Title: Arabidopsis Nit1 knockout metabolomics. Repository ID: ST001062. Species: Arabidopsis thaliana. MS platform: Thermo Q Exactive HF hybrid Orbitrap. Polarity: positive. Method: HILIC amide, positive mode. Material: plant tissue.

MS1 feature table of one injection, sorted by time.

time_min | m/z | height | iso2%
7.76 | 227.0641 | 1.9e6 | -
7.76 | 444.2233 | 1.6e6 | -
7.76 | 243.0381 | 1.3e6 | -
7.76 | 262.0383 | 1.1e6 | -
7.76 | 203.0529 | 1.0e6 | -
7.76 | 205.1186 | 6.7e6 | -
7.76 | 363.1668 | 3.3e6 | -
7.76 | 190.1440 | 2.7e6 | -
7.76 | 164.0919 | 1.5e6 | -
7.76 | 185.1651 | 1.1e6 | -
7.76 | 174.0876 | 1.1e6 | -
7.76 | 337.1400 | 1.0e6 | -
7.77 | 310.0781 | 7.4e6 | 9
7.77 | 240.1709 | 6.7e6 | -
7.77 | 352.1476 | 5.3e6 | 9
7.77 | 365.0866 | 2.1e6 | -
7.77 | 128.0707 | 1.4e6 | -
7.77 | 268.0820 | 1.0e6 | -
7.78 | 224.0768 | 5.8e6 | -
7.78 | 103.0391 | 1.1e6 | -
7.79 | 162.1126 | 3.1e6 | -
7.79 | 114.0551 | 2.3e6 | -
7.79 | 81.0449 | 2.1e6 | -
7.80 | 150.0763 | 4.2e6 | -
7.80 | 231.1707 | 4.1e6 | -
7.80 | 147.0669 | 3.5e6 | -
7.80 | 176.0556 | 3.2e6 | -
7.80 | 198.0376 | 2.7e6 | -
7.80 | 214.0117 | 2.5e6 | -
7.80 | 272.1245 | 1.5e6 | -
7.80 | 191.1215 | 1.2e6 | -
7.80 | 296.0770 | 1.0e6 | -
7.81 | 335.1317 | 2.2e6 | -
7.81 | 351.1056 | 1.5e6 | -
7.81 | 287.0377 | 1.3e6 | -
7.81 | 143.0817 | 1.1e6 | -
7.81 | 335.0953 | 1.1e6 | -
7.81 | 220.1182 | 6.9e6 | -
7.81 | 445.1571 | 4.8e6 | -
7.81 | 294.1010 | 3.0e6 | -
7.81 | 187.1079 | 2.5e6 | -
7.81 | 252.0904 | 1.1e6 | -
7.82 | 149.0922 | 1.5e6 | -
7.82 | 129.0659 | 1.5e6 | -
7.82 | 207.0801 | 1.5e6 | -
7.83 | 449.1060 | 2.0e6 | -
7.83 | 433.1318 | 1.7e6 | -
7.83 | 243.1818 | 1.6e6 | -
7.84 | 295.1404 | 5.9e6 | -
7.84 | 428.1767 | 5.1e6 | 7
7.84 | 352.2235 | 4.1e6 | -
7.84 | 67.5228 | 2.0e6 | -
7.84 | 323.1639 | 1.6e6 | -
7.84 | 235.1114 | 1.4e6 | -
7.84 | 137.0810 | 1.2e6 | -
7.84 | 403.1979 | 1.2e6 | -
7.84 | 344.1921 | 1.2e6 | -
7.84 | 67.5240 | 1.2e6 | -
7.84 | 261.1085 | 4.8e6 | -
7.86 | 516.2307 | 5.4e6 | -
7.86 | 538.2127 | 2.0e6 | -
7.86 | 118.0653 | 2.0e6 | -
7.86 | 561.2888 | 1.7e6 | -
7.86 | 64.0190 | 1.6e6 | -
7.86 | 129.0370 | 1.5e6 | -
7.86 | 64.0201 | 1.0e6 | -
7.87 | 321.1160 | 5.6e6 | -
7.87 | 169.0973 | 4.6e6 | -
7.87 | 148.0969 | 3.9e6 | -
7.87 | 337.0899 | 3.0e6 | 7
7.87 | 86.0602 | 2.3e6 | -
7.87 | 132.0479 | 2.3e6 | -
7.87 | 554.1867 | 2.2e6 | -
7.87 | 285.0487 | 1.7e6 | -
7.87 | 175.1080 | 1.6e6 | -
7.87 | 269.0749 | 1.6e6 | -
7.87 | 263.1242 | 1.4e6 | -
7.87 | 418.1348 | 1.2e6 | -
7.87 | 233.1500 | 1.2e6 | -
7.88 | 236.1132 | 5.5e6 | -
7.88 | 247.0928 | 2.1e6 | -
7.88 | 120.0657 | 1.5e6 | -
7.88 | 213.0985 | 1.5e6 | -
7.88 | 245.1500 | 1.4e6 | -
7.88 | 152.0707 | 1.0e6 | -
7.88 | 302.1714 | 1.7e6 | -
7.88 | 300.1083 | 1.5e6 | -
7.88 | 102.1279 | 1.1e6 | -
7.89 | 464.2874 | 5.3e6 | -
7.89 | 150.0763 | 4.2e6 | -
7.89 | 355.1141 | 2.8e6 | -
7.89 | 482.2650 | 2.4e6 | -
7.90 | 116.0708 | 7.6e6 | -
7.90 | 249.0374 | 4.8e6 | 8
7.90 | 219.1342 | 3.0e6 | -
7.90 | 276.1744 | 2.0e6 | -
7.90 | 260.1609 | 1.6e6 | -
7.90 | 61.0400 | 1.6e6 | -
7.90 | 254.2229 | 1.4e6 | -
7.90 | 277.0622 | 1.4e6 | -
7.90 | 138.0551 | 1.1e6 | -
7.90 | 129.0548 | 1.1e6 | -
7.90 | 247.1291 | 4.5e6 | -
7.90 | 118.0865 | 4.4e6 | -
7.90 | 362.0864 | 4.2e6 | -
7.90 | 289.0493 | 3.9e6 | 3
7.90 | 200.1032 | 3.8e6 | -
7.90 | 193.0710 | 3.3e6 | -
7.90 | 148.0594 | 2.7e6 | -
7.90 | 329.0418 | 2.0e6 | -
7.90 | 348.1406 | 1.8e6 | -
7.90 | 243.0480 | 1.7e6 | -
7.90 | 425.1771 | 1.7e6 | -
7.90 | 259.0217 | 1.7e6 | -
7.90 | 228.1080 | 1.6e6 | -
7.90 | 447.1577 | 1.1e6 | -
7.90 | 112.0996 | 1.0e6 | -
7.90 | 460.1942 | 9.9e5 | -
7.91 | 204.0870 | 6.6e6 | -
7.91 | 529.2221 | 3.5e6 | 5
7.91 | 345.0158 | 2.3e6 | 9
7.91 | 305.0848 | 1.1e6 | -
7.92 | 116.0709 | 6.6e6 | -
7.92 | 261.1449 | 3.1e6 | -
7.92 | 230.1026 | 2.8e6 | -
7.92 | 149.0269 | 1.2e6 | -
7.93 | 248.1132 | 8.1e6 | -
7.93 | 180.0691 | 4.1e6 | 5
7.93 | 166.0535 | 2.5e6 | -
7.93 | 230.1867 | 1.5e6 | -
7.93 | 171.0766 | 5.4e6 | -
7.93 | 115.0868 | 2.0e6 | -
7.93 | 147.0224 | 1.6e6 | -
7.93 | 308.1344 | 1.3e6 | -
7.93 | 234.1088 | 1.1e6 | -
7.95 | 233.1134 | 1.8e6 | -
7.95 | 258.1452 | 4.5e6 | -
7.95 | 269.1842 | 3.1e6 | -
7.95 | 515.2606 | 3.1e6 | -
7.95 | 136.0928 | 3.0e6 | -
7.95 | 471.1172 | 3.0e6 | -
7.95 | 605.2055 | 2.5e6 | -
7.95 | 375.1151 | 2.1e6 | -
7.95 | 227.1141 | 1.8e6 | -
7.95 | 323.1242 | 1.5e6 | -
7.95 | 72.0445 | 1.2e6 | -
7.95 | 362.6997 | 1.1e6 | -
7.95 | 110.0272 | 1.0e6 | -
7.96 | 100.0758 | 7.2e6 | -
7.96 | 212.1032 | 1.6e6 | -
7.98 | 133.0690 | 6.1e6 | 12
7.98 | 206.0848 | 5.6e6 | -
7.98 | 86.0602 | 4.6e6 | -
7.98 | 235.1114 | 3.3e6 | -
7.98 | 241.0744 | 1.6e6 | -
7.98 | 553.1437 | 1.4e6 | -
7.98 | 353.1347 | 1.3e6 | -
7.98 | 254.0695 | 1.2e6 | -
7.98 | 265.0679 | 6.6e6 | 9
7.98 | 300.1293 | 3.9e6 | -
7.98 | 332.1455 | 3.7e6 | -
7.98 | 218.1269 | 1.4e6 | -
7.98 | 114.0551 | 1.3e6 | -
7.98 | 91.0521 | 1.3e6 | -
7.98 | 365.1824 | 1.2e6 | -
7.99 | 366.1698 | 1.5e6 | -
7.99 | 304.1772 | 1.5e6 | -
8.00 | 436.1455 | 3.5e6 | -
8.00 | 337.1400 | 2.5e6 | -
8.00 | 173.0559 | 2.1e6 | -
8.00 | 260.1608 | 1.8e6 | -
8.00 | 259.1406 | 1.7e6 | -
8.00 | 91.0584 | 8.5e6 | -
8.00 | 198.0876 | 7.3e6 | 7
8.00 | 397.1539 | 2.5e6 | -
8.00 | 419.1125 | 1.8e6 | -
8.00 | 258.0976 | 1.5e6 | -
8.02 | 116.0708 | 4.2e6 | -
8.02 | 176.0668 | 1.5e6 | -
8.02 | 180.0869 | 7.3e6 | -
8.02 | 256.0819 | 6.9e6 | -
8.02 | 147.0765 | 3.6e6 | -
8.02 | 203.1029 | 3.2e6 | -
8.02 | 262.1289 | 2.6e6 | -
8.02 | 294.1383 | 1.7e6 | -
8.02 | 294.1188 | 1.6e6 | -
8.02 | 286.1765 | 1.5e6 | -
8.02 | 407.0779 | 1.2e6 | -
8.02 | 391.1041 | 1.1e6 | -
8.03 | 541.1827 | 2.6e6 | 17
8.04 | 275.1241 | 7.2e6 | -
8.04 | 295.1295 | 1.7e6 | -
8.04 | 199.1888 | 1.2e6 | -
8.05 | 307.1004 | 8.5e6 | 2
8.05 | 205.1186 | 6.4e6 | -
8.05 | 102.0915 | 1.2e6 | -
8.05 | 232.1199 | 1.2e6 | -
8.05 | 357.0697 | 1.1e6 | -
8.05 | 122.0813 | 1.0e6 | -
8.05 | 370.1549 | 1.0e6 | -
